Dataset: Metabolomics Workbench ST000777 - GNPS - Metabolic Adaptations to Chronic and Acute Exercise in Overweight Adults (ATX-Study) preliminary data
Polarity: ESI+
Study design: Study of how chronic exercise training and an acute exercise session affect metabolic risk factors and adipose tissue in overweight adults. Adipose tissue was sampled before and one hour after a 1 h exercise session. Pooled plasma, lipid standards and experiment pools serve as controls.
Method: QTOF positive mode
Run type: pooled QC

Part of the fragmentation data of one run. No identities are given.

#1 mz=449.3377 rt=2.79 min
- 59.0620 (10000)

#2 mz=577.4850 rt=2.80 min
- 104.1087 (101);
- 391.3530 (391);
- 559.4703 (2537);
- 559.4912 (467);
- 577.4769 (10000)

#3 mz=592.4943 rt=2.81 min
- 83.0881 (338);
- 279.2279 (1194);
- 279.2423 (310);
- 291.2391 (316);
- 385.3474 (546);
- 403.3539 (1953);
- 416.3817 (378);
- 427.3337 (766);
- 539.4441 (1936);
- 557.4302 (437);
- 557.4600 (9673);
- 575.4744 (10000)

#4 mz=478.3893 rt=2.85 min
- 88.1142 (4529);
- 478.3901 (10000)

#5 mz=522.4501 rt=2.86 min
- 102.1193 (409);
- 132.1332 (930);
- 184.0753 (7838);
- 339.2897 (745);
- 487.4107 (893);
- 504.3319 (908);
- 505.4095 (3636);
- 505.4377 (10000);
- 522.4555 (7396)

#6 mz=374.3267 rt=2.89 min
- 135.1149 (1272);
- 247.2488 (1721);
- 265.2556 (6812);
- 283.2632 (1842);
- 339.2818 (672);
- 339.2955 (1968);
- 357.2995 (10000)

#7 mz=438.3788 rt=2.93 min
- 169.0231 (3412);
- 169.0337 (731);
- 256.9683 (1803);
- 257.9720 (2709);
- 421.2744 (10000);
- 421.3669 (1154)

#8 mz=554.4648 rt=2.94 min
- 207.0334 (1472);
- 223.0639 (2620);
- 265.0243 (320);
- 266.9993 (2252);
- 281.0546 (2374);
- 297.0832 (630);
- 341.0186 (316);
- 355.0716 (7153);
- 371.1020 (10000);
- 445.1261 (468);
- 519.1420 (574);
- 537.1525 (637);
- 537.4443 (625);
- 554.4613 (2095)

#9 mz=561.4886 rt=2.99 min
- 59.0659 (989);
- 307.2680 (3383);
- 319.1941 (2299);
- 377.1999 (3749);
- 413.3343 (5233);
- 463.3470 (1385);
- 525.4597 (2948);
- 543.4839 (10000)

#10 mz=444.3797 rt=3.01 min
- 73.0294 (577);
- 165.0883 (2024);
- 310.2230 (793);
- 315.1848 (5537);
- 324.2275 (4778);
- 384.2529 (1323);
- 427.3081 (10000);
- 444.3785 (3322)

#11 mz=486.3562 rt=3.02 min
- 88.1144 (266);
- 357.1437 (2142);
- 486.3624 (10000)

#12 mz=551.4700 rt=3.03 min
- 141.0487 (2297);
- 379.2848 (8787);
- 489.2565 (1426);
- 491.3145 (10000);
- 533.4580 (9925)

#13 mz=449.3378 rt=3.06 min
- 367.2688 (10000)

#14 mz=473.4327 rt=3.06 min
- 316.1893 (4864);
- 413.2617 (1853);
- 413.2711 (10000)

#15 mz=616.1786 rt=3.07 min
- 283.2590 (221);
- 317.2653 (234);
- 498.1328 (585);
- 543.1335 (458);
- 557.1735 (1316);
- 616.1760 (10000)

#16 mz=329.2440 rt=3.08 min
- 73.0309 (159);
- 80.9773 (446);
- 98.9855 (4502);
- 174.9935 (1504);
- 176.9929 (1571);
- 251.0049 (1458);
- 253.0011 (1892);
- 312.1747 (219);
- 329.2433 (10000)

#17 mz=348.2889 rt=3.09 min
- 98.9856 (7261);
- 113.0584 (1063);
- 159.0684 (315);
- 174.9940 (991);
- 176.9919 (997);
- 252.9939 (1192);
- 253.0033 (397);
- 254.9970 (1595);
- 331.0021 (10000);
- 348.2848 (933)

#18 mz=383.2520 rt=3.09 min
- 309.2031 (424);
- 323.2282 (10000);
- 324.2316 (543);
- 383.2520 (3093)

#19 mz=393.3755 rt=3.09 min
- 55.0602 (1453);
- 71.0871 (2477);
- 127.0783 (2945);
- 149.0210 (9567);
- 149.0362 (1594);
- 150.0242 (10000);
- 151.0248 (2007);
- 151.0368 (2407);
- 167.0384 (4219);
- 168.0304 (4230);
- 255.1243 (1043);
- 376.2555 (6241);
- 376.2637 (8863)

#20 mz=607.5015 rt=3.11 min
- 323.2255 (9131);
- 431.3843 (468);
- 431.4011 (1141);
- 547.2299 (396);
- 547.2609 (824);
- 547.3748 (791);
- 590.3127 (411);
- 607.4980 (10000)

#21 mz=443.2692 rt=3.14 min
- 309.2089 (2817);
- 309.2276 (538);
- 323.2246 (10000);
- 383.2659 (6699);
- 443.2629 (6670)

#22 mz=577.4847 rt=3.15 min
- 221.1516 (256);
- 279.2335 (432);
- 367.2711 (496);
- 405.3688 (1648);
- 523.4453 (789);
- 541.4699 (1963);
- 559.4733 (8330);
- 577.4792 (10000)

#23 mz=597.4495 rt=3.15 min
- 165.0902 (1001);
- 317.2735 (666);
- 319.2298 (779);
- 543.4750 (145);
- 544.4731 (582);
- 561.4919 (148);
- 562.4843 (1108);
- 562.4974 (296);
- 579.4747 (300);
- 580.4944 (1877);
- 597.4474 (10000)

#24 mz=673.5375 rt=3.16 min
- 329.2446 (10000);
- 367.2828 (2642);
- 389.2629 (764);
- 613.5001 (693);
- 673.5380 (8804)

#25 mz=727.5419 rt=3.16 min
- 309.2098 (1510);
- 323.2255 (986);
- 383.2474 (635);
- 443.2664 (1675);
- 607.4901 (671);
- 607.5096 (537);
- 667.5182 (10000);
- 727.5400 (725)

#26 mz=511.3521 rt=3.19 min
- 59.0629 (2117);
- 451.2863 (2362);
- 511.3447 (10000)

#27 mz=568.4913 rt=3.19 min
- 165.1409 (934);
- 279.2251 (1215);
- 497.4452 (541);
- 515.4590 (2202);
- 533.4600 (10000);
- 551.4630 (4270);
- 551.4902 (2278);
- 568.4905 (5205)

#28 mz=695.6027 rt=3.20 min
- 351.3084 (10000);
- 355.2277 (420);
- 580.5441 (929);
- 635.4247 (333);
- 635.4542 (493);
- 635.4868 (374);
- 695.6097 (3574)

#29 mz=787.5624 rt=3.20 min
- 184.0750 (562);
- 309.2081 (2185);
- 367.2879 (1257);
- 383.2648 (541);
- 443.2628 (10000);
- 727.5298 (1210);
- 727.5499 (838)

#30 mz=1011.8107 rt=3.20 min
- 309.2043 (476);
- 309.2146 (582);
- 653.5017 (523);
- 667.5204 (10000);
- 727.5433 (1897);
- 951.6955 (757);
- 1011.8073 (7417)
